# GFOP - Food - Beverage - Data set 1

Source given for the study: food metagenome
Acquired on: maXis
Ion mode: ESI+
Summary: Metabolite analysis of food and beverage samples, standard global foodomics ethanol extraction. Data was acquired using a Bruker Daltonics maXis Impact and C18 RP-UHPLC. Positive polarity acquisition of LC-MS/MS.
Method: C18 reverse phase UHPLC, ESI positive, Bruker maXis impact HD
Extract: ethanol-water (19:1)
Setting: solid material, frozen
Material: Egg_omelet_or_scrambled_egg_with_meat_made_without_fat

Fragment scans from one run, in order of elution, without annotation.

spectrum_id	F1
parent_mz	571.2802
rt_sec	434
Product m/z | intensity [%]
:--- | :---
112.075 | 9.7
135.043 | 13.4
166.086 | 69.4
184.073 | 100.0
201.054 | 12.4
251.175 | 51.0
373.108 | 11.9
458.196 | 12.7
486.190 | 35.7
487.195 | 9.7

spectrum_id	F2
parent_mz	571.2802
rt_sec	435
Product m/z | intensity [%]
:--- | :---
135.044 | 18.1
166.086 | 100.0
167.090 | 9.7
184.073 | 60.6
251.175 | 90.8
252.178 | 14.9
331.097 | 14.1
458.196 | 9.6
486.191 | 21.0
571.279 | 7.9

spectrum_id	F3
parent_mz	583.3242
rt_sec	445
Product m/z | intensity [%]
:--- | :---
98.984 | 8.8
109.101 | 5.0
155.010 | 75.3
184.073 | 100.0
185.076 | 8.9
267.265 | 6.2
317.063 | 5.1
341.304 | 28.1
342.308 | 8.5
421.271 | 4.9

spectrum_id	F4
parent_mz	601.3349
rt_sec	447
Product m/z | intensity [%]
:--- | :---
98.984 | 4.6
155.010 | 16.0
173.019 | 4.2
184.073 | 39.2
250.216 | 7.0
286.140 | 4.1
287.148 | 4.4
335.074 | 3.9
341.305 | 100.0
342.309 | 26.2

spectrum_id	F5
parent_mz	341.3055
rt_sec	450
Product m/z | intensity [%]
:--- | :---
86.095 | 11.2
95.085 | 6.9
110.070 | 27.2
125.000 | 19.9
135.042 | 10.3
156.078 | 16.1
184.074 | 100.0
185.077 | 8.5
227.082 | 9.8
341.303 | 13.9

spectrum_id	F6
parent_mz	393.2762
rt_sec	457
Product m/z | intensity [%]
:--- | :---
86.096 | 5.0
125.000 | 7.9
184.073 | 50.3
290.212 | 28.8
291.214 | 7.9
308.223 | 6.1
308.295 | 5.9
350.342 | 100.0
351.346 | 11.3
360.300 | 4.1

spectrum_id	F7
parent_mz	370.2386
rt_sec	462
Product m/z | intensity [%]
:--- | :---
123.043 | 6.7
125.001 | 16.1
131.050 | 29.4
135.044 | 100.0
136.048 | 12.0
161.061 | 10.4
184.073 | 42.7
304.264 | 23.3
305.270 | 7.8
324.325 | 12.6

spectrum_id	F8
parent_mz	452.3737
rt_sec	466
Product m/z | intensity [%]
:--- | :---
85.029 | 3.8
86.097 | 3.7
114.066 | 18.0
125.000 | 11.5
137.046 | 3.3
184.073 | 100.0
185.077 | 4.8
188.103 | 2.7
406.270 | 1.8
452.373 | 8.6

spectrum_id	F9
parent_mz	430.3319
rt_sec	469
Product m/z | intensity [%]
:--- | :---
120.080 | 12.4
124.999 | 4.9
184.073 | 29.5
185.077 | 2.8
356.334 | 2.7
366.316 | 5.2
384.326 | 100.0
385.329 | 31.1
386.334 | 3.2
430.334 | 7.0

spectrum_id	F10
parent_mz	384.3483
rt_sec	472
Product m/z | intensity [%]
:--- | :---
125.000 | 5.1
184.073 | 32.7
274.216 | 4.6
290.214 | 3.1
310.348 | 2.3
320.333 | 14.4
321.336 | 2.4
338.342 | 100.0
339.346 | 22.7
384.347 | 2.5

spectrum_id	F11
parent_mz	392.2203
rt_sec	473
Product m/z | intensity [%]
:--- | :---
86.095 | 4.2
124.998 | 14.8
184.073 | 100.0
291.278 | 9.4
292.226 | 4.6
373.357 | 7.0
375.374 | 24.6
376.338 | 4.3
376.376 | 6.8
392.222 | 15.6

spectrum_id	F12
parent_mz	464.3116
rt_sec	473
Product m/z | intensity [%]
:--- | :---
85.029 | 3.2
86.096 | 4.4
114.065 | 7.9
125.000 | 7.7
137.045 | 12.1
184.073 | 100.0
185.078 | 6.8
294.316 | 13.7
295.320 | 2.7
312.328 | 2.1

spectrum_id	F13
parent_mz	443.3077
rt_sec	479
Product m/z | intensity [%]
:--- | :---
86.095 | 2.8
114.066 | 11.7
115.069 | 1.7
124.999 | 10.7
137.046 | 3.8
184.073 | 100.0
185.077 | 3.8
222.161 | 2.6
290.186 | 1.7
406.269 | 2.1

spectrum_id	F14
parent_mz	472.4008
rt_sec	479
Product m/z | intensity [%]
:--- | :---
85.029 | 5.6
86.096 | 3.2
95.086 | 2.2
114.065 | 3.0
125.000 | 7.0
137.046 | 19.9
144.102 | 2.1
184.073 | 100.0
185.077 | 5.2
472.398 | 24.5

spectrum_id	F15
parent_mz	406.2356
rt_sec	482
Product m/z | intensity [%]
:--- | :---
86.098 | 4.6
95.084 | 3.0
125.000 | 11.5
184.030 | 3.7
184.073 | 100.0
185.073 | 4.6
240.101 | 2.8
292.228 | 3.3
358.317 | 2.7
406.237 | 10.2

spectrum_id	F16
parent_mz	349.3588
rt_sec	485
Product m/z | intensity [%]
:--- | :---
91.059 | 0.9
95.090 | 0.9
110.072 | 3.3
124.999 | 3.5
139.125 | 0.9
156.074 | 1.4
165.139 | 1.0
184.073 | 10.7
210.089 | 1.0
349.358 | 100.0

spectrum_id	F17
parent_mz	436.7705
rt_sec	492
Product m/z | intensity [%]
:--- | :---
114.066 | 10.7
124.999 | 11.0
184.073 | 100.0
185.076 | 8.7
229.077 | 6.0
247.085 | 8.0
351.182 | 8.5
369.197 | 8.5
374.281 | 6.3
387.203 | 11.9

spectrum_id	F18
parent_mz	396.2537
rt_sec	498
Product m/z | intensity [%]
:--- | :---
98.096 | 7.9
112.075 | 11.6
131.050 | 12.8
135.044 | 69.8
136.048 | 4.0
161.059 | 10.1
184.073 | 22.6
187.076 | 5.3
283.170 | 5.1
396.254 | 100.0

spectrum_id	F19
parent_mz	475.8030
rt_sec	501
Product m/z | intensity [%]
:--- | :---
85.028 | 2.5
86.096 | 3.3
125.000 | 7.6
137.046 | 27.1
184.073 | 100.0
185.077 | 6.7
211.082 | 4.7
251.048 | 3.4
307.110 | 4.7
363.172 | 3.7

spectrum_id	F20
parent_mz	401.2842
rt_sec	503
Product m/z | intensity [%]
:--- | :---
116.053 | 6.8
124.998 | 14.5
130.049 | 7.6
184.073 | 100.0
240.270 | 32.6
241.270 | 6.7
252.269 | 10.1
298.259 | 98.6
299.264 | 23.9
401.284 | 23.0

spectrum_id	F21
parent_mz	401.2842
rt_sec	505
Product m/z | intensity [%]
:--- | :---
86.096 | 7.4
125.000 | 11.8
135.044 | 22.5
184.073 | 100.0
240.268 | 34.9
252.268 | 9.6
298.262 | 77.1
299.264 | 19.8
384.259 | 7.6
401.284 | 18.5

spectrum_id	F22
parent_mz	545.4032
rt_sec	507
Product m/z | intensity [%]
:--- | :---
137.047 | 2.2
165.092 | 1.3
184.073 | 41.7
185.078 | 1.9
506.368 | 1.9
542.441 | 1.7
543.379 | 1.4
543.419 | 1.8
545.403 | 100.0

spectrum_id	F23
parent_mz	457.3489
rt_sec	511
Product m/z | intensity [%]
:--- | :---
85.029 | 2.5
86.096 | 3.3
114.067 | 2.0
125.000 | 5.9
137.045 | 18.9
184.073 | 70.9
185.076 | 5.2
454.388 | 3.7
455.394 | 2.3
457.351 | 100.0

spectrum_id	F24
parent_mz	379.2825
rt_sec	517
Product m/z | intensity [%]
:--- | :---
149.012 | 12.5
184.073 | 47.2
264.270 | 5.4
339.223 | 46.9
340.227 | 19.6
341.220 | 5.9
357.229 | 13.5
358.236 | 11.5
377.392 | 53.5
379.284 | 100.0

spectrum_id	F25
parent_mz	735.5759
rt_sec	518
Product m/z | intensity [%]
:--- | :---
184.073 | 43.3
185.075 | 1.9
376.274 | 9.7
376.776 | 4.4
379.283 | 100.0
380.286 | 25.2
381.288 | 3.5
551.406 | 1.4
675.401 | 1.7
735.566 | 1.6

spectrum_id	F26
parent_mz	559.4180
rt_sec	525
Product m/z | intensity [%]
:--- | :---
86.095 | 1.0
124.999 | 0.9
184.073 | 10.4
309.278 | 0.8
351.178 | 1.0
557.355 | 0.7
557.515 | 0.8
559.418 | 100.0

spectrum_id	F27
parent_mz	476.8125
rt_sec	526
Product m/z | intensity [%]
:--- | :---
85.028 | 10.3
86.096 | 4.8
125.000 | 5.4
137.044 | 33.0
138.046 | 2.2
144.102 | 2.2
184.073 | 100.0
185.077 | 5.9
211.082 | 6.7
337.269 | 3.2

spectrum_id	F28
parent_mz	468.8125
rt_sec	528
Product m/z | intensity [%]
:--- | :---
86.097 | 3.1
104.107 | 3.1
114.064 | 4.0
124.999 | 9.2
137.045 | 25.8
184.073 | 100.0
185.079 | 7.1
211.083 | 4.1
409.335 | 3.9
466.533 | 4.0

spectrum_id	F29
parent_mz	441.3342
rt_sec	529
Product m/z | intensity [%]
:--- | :---
86.098 | 3.2
125.001 | 8.4
137.044 | 5.2
184.073 | 50.5
185.078 | 6.2
240.098 | 2.1
441.334 | 100.0

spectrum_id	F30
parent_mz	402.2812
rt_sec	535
Product m/z | intensity [%]
:--- | :---
86.096 | 10.1
124.998 | 17.0
131.082 | 3.5
133.098 | 2.6
154.120 | 4.1
184.036 | 2.5
184.073 | 100.0
185.079 | 8.9
400.395 | 3.3

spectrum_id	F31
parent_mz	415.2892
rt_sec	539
Product m/z | intensity [%]
:--- | :---
86.096 | 6.1
95.088 | 3.7
124.998 | 11.2
163.016 | 3.0
171.117 | 2.4
184.074 | 100.0
185.074 | 10.0
413.343 | 17.5

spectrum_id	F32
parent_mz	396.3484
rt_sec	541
Product m/z | intensity [%]
:--- | :---
86.097 | 54.4
95.087 | 4.7
107.087 | 6.4
121.103 | 10.0
124.999 | 9.1
132.100 | 53.4
135.114 | 7.9
184.073 | 100.0
185.078 | 10.5
394.333 | 5.1

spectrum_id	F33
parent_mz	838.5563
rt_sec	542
Product m/z | intensity [%]
:--- | :---
184.073 | 100.0
185.076 | 6.4
653.476 | 5.5
655.491 | 12.7
656.495 | 4.9
777.467 | 5.8
779.484 | 13.6
780.487 | 6.4
836.548 | 7.7
838.557 | 15.2

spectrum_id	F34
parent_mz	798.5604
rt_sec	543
Product m/z | intensity [%]
:--- | :---
184.073 | 100.0
185.076 | 5.4
615.496 | 15.6
616.500 | 6.2
739.489 | 14.8
740.492 | 6.4
780.553 | 1.9
782.566 | 2.2
796.541 | 2.1
798.562 | 12.2

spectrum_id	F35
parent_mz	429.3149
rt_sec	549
Product m/z | intensity [%]
:--- | :---
116.052 | 8.5
125.000 | 6.8
184.073 | 44.0
268.301 | 37.6
269.301 | 14.7
309.261 | 10.9
326.290 | 100.0
327.296 | 27.1
328.288 | 11.2
429.313 | 25.7

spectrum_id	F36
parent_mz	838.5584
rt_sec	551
Product m/z | intensity [%]
:--- | :---
184.073 | 100.0
185.076 | 5.2
655.491 | 49.6
656.495 | 20.3
657.498 | 5.5
779.483 | 49.9
780.487 | 22.5
781.491 | 7.0
836.547 | 3.2
838.558 | 46.9

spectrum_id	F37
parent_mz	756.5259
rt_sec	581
Product m/z | intensity [%]
:--- | :---
179.143 | 6.7
184.073 | 100.0
185.076 | 5.1
277.216 | 8.8
351.255 | 2.1
599.504 | 3.6
615.498 | 27.1
616.502 | 11.9
617.507 | 2.8
740.560 | 2.7

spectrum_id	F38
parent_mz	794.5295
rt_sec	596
Product m/z | intensity [%]
:--- | :---
124.999 | 1.5
184.073 | 100.0
185.077 | 3.8
611.465 | 9.9
612.469 | 3.9
735.457 | 11.5
736.460 | 4.9
737.463 | 1.8
780.552 | 2.0
794.530 | 6.0

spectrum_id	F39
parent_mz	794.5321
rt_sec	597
Product m/z | intensity [%]
:--- | :---
124.999 | 1.6
184.073 | 100.0
185.076 | 4.4
611.465 | 9.4
612.468 | 3.7
735.457 | 11.0
736.461 | 4.4
737.465 | 1.6
780.555 | 2.2
794.531 | 5.8

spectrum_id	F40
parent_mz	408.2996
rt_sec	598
Product m/z | intensity [%]
:--- | :---
86.095 | 7.1
125.000 | 16.6
149.132 | 1.8
184.074 | 100.0
185.076 | 6.2
186.077 | 2.4
240.102 | 1.9
348.257 | 1.9
362.343 | 18.1
363.338 | 2.8

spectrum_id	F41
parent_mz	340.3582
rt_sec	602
Product m/z | intensity [%]
:--- | :---
88.075 | 12.6
124.999 | 3.2
184.072 | 20.0
236.238 | 3.6
262.256 | 4.2
264.268 | 5.3
338.340 | 32.3
340.359 | 100.0

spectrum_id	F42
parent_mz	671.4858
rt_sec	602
Product m/z | intensity [%]
:--- | :---
184.073 | 34.7
185.075 | 1.0
335.219 | 11.8
336.224 | 2.2
337.274 | 1.7
391.246 | 5.2
392.247 | 1.6
557.386 | 0.8
669.471 | 4.5
671.486 | 100.0

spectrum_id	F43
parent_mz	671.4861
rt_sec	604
Product m/z | intensity [%]
:--- | :---
184.073 | 26.9
185.078 | 0.8
335.220 | 13.8
336.222 | 2.6
337.275 | 2.2
338.277 | 0.8
391.247 | 4.3
392.252 | 1.1
669.468 | 3.7
671.486 | 100.0

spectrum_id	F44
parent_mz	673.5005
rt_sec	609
Product m/z | intensity [%]
:--- | :---
184.073 | 29.9
185.077 | 1.7
335.219 | 8.9
336.225 | 2.0
339.288 | 1.1
391.245 | 5.8
392.248 | 1.5
670.473 | 8.7
671.484 | 12.3
673.502 | 100.0

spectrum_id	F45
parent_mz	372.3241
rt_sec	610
Product m/z | intensity [%]
:--- | :---
112.074 | 5.1
124.998 | 4.9
184.073 | 38.0
372.324 | 100.0

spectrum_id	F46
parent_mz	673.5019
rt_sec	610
Product m/z | intensity [%]
:--- | :---
184.073 | 65.6
185.076 | 3.2
333.203 | 1.8
335.221 | 11.3
336.222 | 2.3
339.291 | 2.2
391.245 | 5.2
670.474 | 19.4
671.483 | 31.5
673.503 | 100.0

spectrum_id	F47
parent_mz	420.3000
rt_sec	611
Product m/z | intensity [%]
:--- | :---
86.095 | 3.0
125.000 | 12.4
149.022 | 3.5
184.033 | 3.1
184.073 | 100.0
185.074 | 5.7
251.082 | 6.9
350.342 | 21.6
351.343 | 3.6
376.355 | 3.2

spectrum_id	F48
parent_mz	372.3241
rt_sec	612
Product m/z | intensity [%]
:--- | :---
86.094 | 31.4
112.075 | 25.9
125.001 | 19.9
184.074 | 100.0
343.084 | 10.1
372.326 | 31.0

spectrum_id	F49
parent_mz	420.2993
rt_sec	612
Product m/z | intensity [%]
:--- | :---
86.096 | 4.9
124.999 | 13.0
149.023 | 3.5
184.073 | 100.0
185.078 | 4.7
251.082 | 38.9
252.084 | 3.5
350.198 | 7.8
376.358 | 45.3
377.366 | 9.3

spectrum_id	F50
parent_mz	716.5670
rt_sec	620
Product m/z | intensity [%]
:--- | :---
184.074 | 36.5
252.270 | 26.9
264.269 | 100.0
265.271 | 25.2
282.280 | 29.5
518.496 | 29.3
536.508 | 18.5
713.495 | 48.7
713.999 | 26.5
714.496 | 24.4

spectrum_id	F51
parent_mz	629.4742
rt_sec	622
Product m/z | intensity [%]
:--- | :---
291.193 | 2.8
311.259 | 3.6
319.222 | 7.0
320.226 | 2.4
337.272 | 2.8
339.292 | 2.6
375.250 | 4.5
615.498 | 2.5
627.460 | 22.2
629.475 | 100.0

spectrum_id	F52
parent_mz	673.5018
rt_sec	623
Product m/z | intensity [%]
:--- | :---
184.073 | 7.6
335.220 | 12.9
336.223 | 3.2
339.290 | 2.1
391.246 | 6.1
392.248 | 1.5
533.383 | 0.8
559.396 | 0.7
671.487 | 1.2
673.501 | 100.0

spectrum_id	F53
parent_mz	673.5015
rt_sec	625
Product m/z | intensity [%]
:--- | :---
184.073 | 5.7
335.220 | 10.6
336.224 | 2.3
339.289 | 1.6
391.246 | 5.4
392.249 | 1.3
533.382 | 0.9
559.397 | 0.7
671.484 | 1.4
673.502 | 100.0

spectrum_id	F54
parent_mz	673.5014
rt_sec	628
Product m/z | intensity [%]
:--- | :---
184.073 | 23.3
333.204 | 8.3
334.205 | 2.3
335.219 | 3.6
339.289 | 2.5
389.231 | 4.9
391.243 | 2.9
670.473 | 2.1
671.485 | 100.0
673.500 | 46.1

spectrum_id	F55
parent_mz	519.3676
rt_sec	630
Product m/z | intensity [%]
:--- | :---
184.074 | 100.0
215.132 | 8.3
254.213 | 5.2
264.268 | 15.0
282.278 | 9.8
409.331 | 16.8
431.311 | 9.7
516.472 | 9.0
517.371 | 6.2
519.366 | 95.5

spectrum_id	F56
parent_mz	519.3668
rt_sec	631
Product m/z | intensity [%]
:--- | :---
184.073 | 37.6
215.128 | 17.6
216.130 | 3.5
237.110 | 8.3
409.330 | 25.4
410.331 | 11.0
411.340 | 3.1
431.314 | 12.2
432.313 | 3.6
519.366 | 100.0

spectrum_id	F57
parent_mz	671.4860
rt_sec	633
Product m/z | intensity [%]
:--- | :---
184.073 | 21.1
227.127 | 8.6
333.205 | 18.2
335.217 | 5.8
389.232 | 4.4
391.250 | 4.7
544.511 | 6.6
669.466 | 29.0
669.963 | 18.8
671.486 | 100.0

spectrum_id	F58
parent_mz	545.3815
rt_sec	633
Product m/z | intensity [%]
:--- | :---
184.074 | 16.5
222.068 | 12.4
243.157 | 18.2
265.141 | 7.5
407.320 | 15.7
429.303 | 8.0
435.346 | 21.8
436.349 | 8.4
457.326 | 9.6
545.382 | 100.0

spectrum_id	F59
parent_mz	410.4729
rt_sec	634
Product m/z | intensity [%]
:--- | :---
125.000 | 3.2
150.127 | 1.9
184.073 | 19.0
185.074 | 1.2
186.222 | 1.3
242.283 | 1.0
410.473 | 100.0

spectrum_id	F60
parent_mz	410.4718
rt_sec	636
Product m/z | intensity [%]
:--- | :---
71.087 | 1.1
85.101 | 1.3
86.095 | 0.8
125.000 | 2.7
150.130 | 0.9
184.074 | 15.6
186.221 | 2.7
214.253 | 1.0
410.472 | 100.0

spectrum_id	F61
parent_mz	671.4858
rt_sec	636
Product m/z | intensity [%]
:--- | :---
184.073 | 8.5
333.203 | 13.0
334.210 | 2.3
389.231 | 7.1
390.230 | 2.0
544.505 | 2.7
668.476 | 3.3
669.469 | 15.4
669.969 | 7.4
671.486 | 100.0

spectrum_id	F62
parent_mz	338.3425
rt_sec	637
Product m/z | intensity [%]
:--- | :---
184.072 | 6.3
268.298 | 9.2
320.331 | 7.6
338.342 | 100.0

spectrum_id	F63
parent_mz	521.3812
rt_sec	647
Product m/z | intensity [%]
:--- | :---
184.073 | 21.0
271.189 | 13.1
293.171 | 9.8
299.220 | 9.7
383.318 | 23.6
405.299 | 8.3
411.350 | 8.3
474.463 | 5.5
502.460 | 6.0
521.382 | 100.0

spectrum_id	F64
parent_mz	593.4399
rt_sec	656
Product m/z | intensity [%]
:--- | :---
127.112 | 9.2
243.159 | 10.9
313.275 | 7.4
337.193 | 6.8
355.289 | 8.6
439.378 | 35.0
440.380 | 11.1
461.361 | 18.0
591.487 | 8.0
593.438 | 100.0

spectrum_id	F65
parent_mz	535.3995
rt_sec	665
Product m/z | intensity [%]
:--- | :---
85.028 | 12.1
184.074 | 7.8
243.161 | 11.3
257.174 | 9.5
285.204 | 7.0
341.266 | 8.2
425.361 | 15.2
440.381 | 8.2
520.505 | 10.0
535.398 | 100.0

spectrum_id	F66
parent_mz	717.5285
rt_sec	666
Product m/z | intensity [%]
:--- | :---
335.219 | 13.5
337.233 | 3.0
383.317 | 4.4
461.287 | 8.0
573.486 | 15.0
574.493 | 8.1
575.490 | 2.4
629.478 | 6.1
715.511 | 13.2
717.527 | 100.0

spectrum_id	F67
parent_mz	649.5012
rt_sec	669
Product m/z | intensity [%]
:--- | :---
293.209 | 13.4
295.226 | 5.6
321.243 | 3.9
355.284 | 8.4
419.277 | 6.9
421.291 | 5.3
559.432 | 8.1
561.447 | 5.7
647.486 | 92.9
649.501 | 100.0

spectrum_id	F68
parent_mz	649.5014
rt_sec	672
Product m/z | intensity [%]
:--- | :---
265.176 | 3.9
293.209 | 4.7
355.285 | 4.5
391.244 | 4.0
559.436 | 5.3
561.450 | 6.0
608.420 | 5.1
646.478 | 4.1
647.486 | 72.1
649.502 | 100.0

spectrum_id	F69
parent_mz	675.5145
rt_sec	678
Product m/z | intensity [%]
:--- | :---
184.072 | 7.8
282.279 | 5.4
319.226 | 10.4
321.237 | 10.5
355.287 | 4.7
447.313 | 4.6
672.789 | 7.0
673.123 | 9.1
673.503 | 85.9
675.518 | 100.0

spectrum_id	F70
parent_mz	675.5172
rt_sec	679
Product m/z | intensity [%]
:--- | :---
184.073 | 4.4
319.224 | 14.5
321.240 | 9.9
355.286 | 9.0
585.451 | 8.3
587.465 | 6.2
672.784 | 5.6
673.120 | 5.9
673.503 | 76.6
675.516 | 100.0

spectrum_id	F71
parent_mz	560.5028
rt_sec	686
Product m/z | intensity [%]
:--- | :---
250.252 | 2.1
262.252 | 20.0
264.270 | 23.0
280.263 | 3.0
282.281 | 3.3
514.498 | 1.8
526.493 | 1.9
544.502 | 2.6
546.525 | 2.7
560.501 | 100.0

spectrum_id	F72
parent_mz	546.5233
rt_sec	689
Product m/z | intensity [%]
:--- | :---
250.253 | 7.8
262.204 | 5.3
262.254 | 100.0
263.256 | 25.9
264.270 | 18.2
265.274 | 5.6
280.266 | 12.7
282.280 | 9.4
544.510 | 7.1
546.524 | 5.5

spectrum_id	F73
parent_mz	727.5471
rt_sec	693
Product m/z | intensity [%]
:--- | :---
184.072 | 6.7
317.213 | 2.9
319.224 | 8.4
320.229 | 2.5
409.332 | 5.0
431.314 | 2.2
445.292 | 7.4
639.495 | 4.4
725.533 | 32.3
727.550 | 100.0

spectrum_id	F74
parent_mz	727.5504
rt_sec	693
Product m/z | intensity [%]
:--- | :---
184.073 | 8.1
317.211 | 4.8
319.221 | 10.0
409.332 | 3.6
410.334 | 2.5
445.290 | 8.8
639.494 | 4.9
640.509 | 2.4
725.533 | 25.9
727.548 | 100.0

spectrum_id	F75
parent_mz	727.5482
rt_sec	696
Product m/z | intensity [%]
:--- | :---
184.072 | 12.0
317.213 | 4.4
319.224 | 10.9
409.333 | 4.9
445.293 | 7.7
637.487 | 5.9
639.489 | 5.3
724.519 | 3.4
725.531 | 31.4
727.548 | 100.0

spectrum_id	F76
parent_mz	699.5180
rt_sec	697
Product m/z | intensity [%]
:--- | :---
293.200 | 3.1
317.209 | 17.6
318.215 | 4.0
321.241 | 3.2
383.312 | 4.5
409.332 | 4.4
443.275 | 7.7
611.467 | 4.8
612.463 | 3.6
699.518 | 100.0

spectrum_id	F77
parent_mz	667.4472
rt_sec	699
Product m/z | intensity [%]
:--- | :---
355.286 | 15.8
381.300 | 20.1
383.316 | 37.1
384.312 | 8.0
397.297 | 17.4
549.485 | 9.4
565.479 | 18.8
664.525 | 8.1
665.519 | 8.3
667.450 | 100.0

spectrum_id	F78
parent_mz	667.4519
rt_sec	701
Product m/z | intensity [%]
:--- | :---
355.284 | 8.1
381.301 | 12.0
383.316 | 27.5
409.333 | 4.7
496.336 | 4.8
549.488 | 9.9
565.484 | 13.4
664.555 | 6.7
665.581 | 6.3
667.452 | 100.0

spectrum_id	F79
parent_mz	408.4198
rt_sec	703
Product m/z | intensity [%]
:--- | :---
406.347 | 2.3
408.421 | 100.0

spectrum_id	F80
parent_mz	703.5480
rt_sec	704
Product m/z | intensity [%]
:--- | :---
293.209 | 5.7
295.224 | 4.6
319.227 | 5.6
409.332 | 4.8
421.294 | 4.5
613.480 | 5.5
615.492 | 4.4
700.524 | 5.4
701.534 | 85.7
703.549 | 100.0

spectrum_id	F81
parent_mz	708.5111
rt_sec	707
Product m/z | intensity [%]
:--- | :---
495.268 | 65.0
496.271 | 19.0
551.330 | 87.6
552.332 | 35.2
607.392 | 100.0
608.396 | 43.2
609.401 | 9.7
663.454 | 87.6
664.459 | 48.3
665.460 | 9.6

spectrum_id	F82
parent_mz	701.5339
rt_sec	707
Product m/z | intensity [%]
:--- | :---
319.224 | 11.9
321.241 | 15.9
381.301 | 9.2
383.318 | 15.6
409.334 | 11.6
445.295 | 7.8
495.263 | 9.3
698.501 | 10.1
699.513 | 7.1
701.533 | 100.0

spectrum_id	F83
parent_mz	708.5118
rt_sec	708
Product m/z | intensity [%]
:--- | :---
439.204 | 11.0
495.267 | 69.7
496.270 | 21.2
551.329 | 93.9
552.332 | 34.6
607.391 | 100.0
608.395 | 45.5
663.454 | 94.4
664.458 | 48.2
665.460 | 10.2

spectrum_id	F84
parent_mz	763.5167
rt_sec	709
Product m/z | intensity [%]
:--- | :---
98.072 | 3.1
101.071 | 100.0
102.074 | 3.7
184.072 | 4.8
239.237 | 4.4
313.275 | 4.2
354.282 | 4.7
623.504 | 76.6
624.507 | 34.4
625.507 | 5.3

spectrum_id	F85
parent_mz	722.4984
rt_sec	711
Product m/z | intensity [%]
:--- | :---
359.260 | 6.9
409.330 | 5.5
495.267 | 5.0
551.324 | 5.3
607.387 | 9.2
663.451 | 5.5
685.436 | 100.0
686.441 | 26.5
687.446 | 3.5
719.533 | 3.4

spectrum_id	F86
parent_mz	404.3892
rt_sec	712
Product m/z | intensity [%]
:--- | :---
110.060 | 5.7
376.389 | 10.5
404.390 | 100.0

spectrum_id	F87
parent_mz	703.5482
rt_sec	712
Product m/z | intensity [%]
:--- | :---
293.208 | 1.8
319.227 | 5.5
321.240 | 6.3
383.320 | 5.9
445.291 | 1.9
447.308 | 4.5
607.391 | 2.2
615.497 | 5.9
701.532 | 38.6
703.549 | 100.0

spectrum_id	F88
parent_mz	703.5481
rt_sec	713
Product m/z | intensity [%]
:--- | :---
319.222 | 5.3
321.241 | 4.6
383.316 | 6.0
445.291 | 2.4
447.309 | 5.6
551.331 | 2.3
613.482 | 2.6
615.492 | 4.4
701.533 | 43.2
703.549 | 100.0

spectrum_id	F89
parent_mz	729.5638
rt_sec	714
Product m/z | intensity [%]
:--- | :---
184.073 | 7.6
319.223 | 7.4
321.239 | 6.8
445.295 | 5.3
447.312 | 7.7
685.436 | 17.6
686.439 | 8.1
726.492 | 7.7
727.551 | 53.5
729.564 | 100.0

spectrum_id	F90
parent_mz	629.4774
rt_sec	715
Product m/z | intensity [%]
:--- | :---
327.254 | 10.3
349.239 | 6.1
407.320 | 3.6
429.307 | 4.7
519.442 | 11.0
520.445 | 5.1
541.425 | 4.9
542.429 | 2.6
625.963 | 3.7
629.478 | 100.0

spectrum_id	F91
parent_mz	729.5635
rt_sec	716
Product m/z | intensity [%]
:--- | :---
184.073 | 7.4
319.226 | 10.1
321.239 | 4.8
447.306 | 5.8
685.436 | 13.1
686.435 | 7.6
726.497 | 4.9
727.466 | 6.8
727.549 | 51.3
729.564 | 100.0

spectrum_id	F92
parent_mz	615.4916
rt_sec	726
Product m/z | intensity [%]
:--- | :---
264.267 | 6.9
470.470 | 10.0
615.494 | 100.0

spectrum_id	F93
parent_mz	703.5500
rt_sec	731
Product m/z | intensity [%]
:--- | :---
293.209 | 3.9
321.240 | 11.5
383.318 | 5.9
411.350 | 3.9
447.307 | 6.7
587.468 | 2.7
615.498 | 5.0
616.499 | 3.1
701.532 | 13.1
703.548 | 100.0

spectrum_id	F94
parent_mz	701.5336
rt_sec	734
Product m/z | intensity [%]
:--- | :---
293.210 | 27.2
319.226 | 14.8
321.239 | 33.8
323.257 | 17.8
383.317 | 47.0
409.334 | 18.8
411.348 | 34.6
447.307 | 15.8
615.499 | 21.0
701.531 | 100.0

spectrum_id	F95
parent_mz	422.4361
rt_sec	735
Product m/z | intensity [%]
:--- | :---
142.124 | 1.2
321.140 | 1.3
422.436 | 100.0

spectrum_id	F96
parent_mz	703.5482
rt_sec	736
Product m/z | intensity [%]
:--- | :---
293.207 | 7.4
321.239 | 11.1
383.317 | 8.9
411.350 | 5.2
419.277 | 4.0
447.309 | 6.5
449.322 | 4.6
615.495 | 6.5
701.536 | 7.4
703.548 | 100.0

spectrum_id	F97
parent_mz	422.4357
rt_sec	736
Product m/z | intensity [%]
:--- | :---
146.982 | 1.5
419.407 | 1.3
422.436 | 100.0

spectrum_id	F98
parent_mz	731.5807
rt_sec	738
Product m/z | intensity [%]
:--- | :---
319.223 | 8.3
321.240 | 7.5
409.331 | 4.8
447.309 | 5.2
449.323 | 4.0
473.321 | 4.4
613.481 | 4.3
728.553 | 8.6
729.564 | 100.0
731.578 | 77.0

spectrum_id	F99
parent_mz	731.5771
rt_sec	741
Product m/z | intensity [%]
:--- | :---
319.226 | 6.5
321.241 | 7.8
323.257 | 2.8
409.336 | 3.6
449.326 | 4.5
641.507 | 3.9
643.523 | 4.2
728.549 | 2.9
729.565 | 81.1
731.580 | 100.0

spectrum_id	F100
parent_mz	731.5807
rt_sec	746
Product m/z | intensity [%]
:--- | :---
184.072 | 2.9
319.225 | 2.7
321.241 | 3.9
323.259 | 4.0
409.329 | 3.0
411.345 | 4.3
449.323 | 2.9
643.530 | 3.5
729.567 | 30.1
731.580 | 100.0

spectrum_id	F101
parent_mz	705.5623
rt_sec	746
Product m/z | intensity [%]
:--- | :---
293.206 | 5.2
295.223 | 3.3
383.316 | 4.5
409.337 | 3.9
411.342 | 4.0
450.323 | 3.7
617.506 | 4.5
702.552 | 4.0
703.548 | 56.8
705.568 | 100.0

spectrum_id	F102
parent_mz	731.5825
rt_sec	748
Product m/z | intensity [%]
:--- | :---
184.074 | 3.5
319.226 | 5.7
321.240 | 4.7
323.255 | 3.7
411.344 | 4.5
447.309 | 3.6
643.528 | 4.3
728.477 | 3.8
729.565 | 47.5
731.580 | 100.0

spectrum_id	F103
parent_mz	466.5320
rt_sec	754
Product m/z | intensity [%]
:--- | :---
214.216 | 3.7
228.231 | 1.0
242.250 | 5.5
256.260 | 1.4
270.318 | 1.0
271.282 | 1.1
464.436 | 1.2
464.485 | 1.0
464.528 | 1.4
466.533 | 100.0

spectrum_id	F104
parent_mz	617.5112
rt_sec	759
Product m/z | intensity [%]
:--- | :---
393.963 | 14.5
475.992 | 13.2
477.988 | 11.0
540.009 | 38.6
558.022 | 10.3
615.572 | 9.6
617.509 | 100.0

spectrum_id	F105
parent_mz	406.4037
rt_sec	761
Product m/z | intensity [%]
:--- | :---
336.329 | 3.2
378.412 | 12.5
379.411 | 2.7
406.405 | 100.0

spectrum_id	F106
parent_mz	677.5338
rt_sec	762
Product m/z | intensity [%]
:--- | :---
155.068 | 8.1
184.072 | 11.0
327.251 | 7.6
421.293 | 5.9
449.327 | 6.0
523.471 | 15.3
524.472 | 7.7
545.450 | 10.4
546.458 | 7.8
677.533 | 100.0

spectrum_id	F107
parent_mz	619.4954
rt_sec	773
Product m/z | intensity [%]
:--- | :---
355.284 | 17.2
369.303 | 10.6
477.986 | 9.0
509.458 | 24.8
540.008 | 15.2
558.022 | 14.8
616.573 | 13.5
617.518 | 24.6
617.572 | 9.0
619.491 | 100.0

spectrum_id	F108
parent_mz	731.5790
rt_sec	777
Product m/z | intensity [%]
:--- | :---
321.241 | 13.0
411.348 | 6.3
439.382 | 4.2
447.312 | 10.5
475.336 | 3.6
477.355 | 3.7
643.524 | 3.3
727.974 | 3.5
729.566 | 28.6
731.580 | 100.0

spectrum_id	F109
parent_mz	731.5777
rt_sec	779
Product m/z | intensity [%]
:--- | :---
181.084 | 3.9
184.077 | 3.8
295.221 | 3.9
321.239 | 12.2
323.255 | 4.3
411.346 | 8.9
439.385 | 4.8
549.494 | 3.8
729.562 | 39.6
731.582 | 100.0

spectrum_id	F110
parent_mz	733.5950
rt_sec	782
Product m/z | intensity [%]
:--- | :---
184.075 | 2.5
321.241 | 4.0
323.255 | 6.2
411.351 | 2.9
412.346 | 2.9
475.334 | 2.7
477.356 | 4.6
730.571 | 6.0
731.580 | 38.2
733.595 | 100.0

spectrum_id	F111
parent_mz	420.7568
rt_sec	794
Product m/z | intensity [%]
:--- | :---
86.095 | 17.0
124.999 | 32.7
163.015 | 27.7
184.073 | 67.9
335.189 | 100.0
336.193 | 23.3
351.182 | 17.0
353.200 | 57.8
354.204 | 13.8
369.196 | 20.4
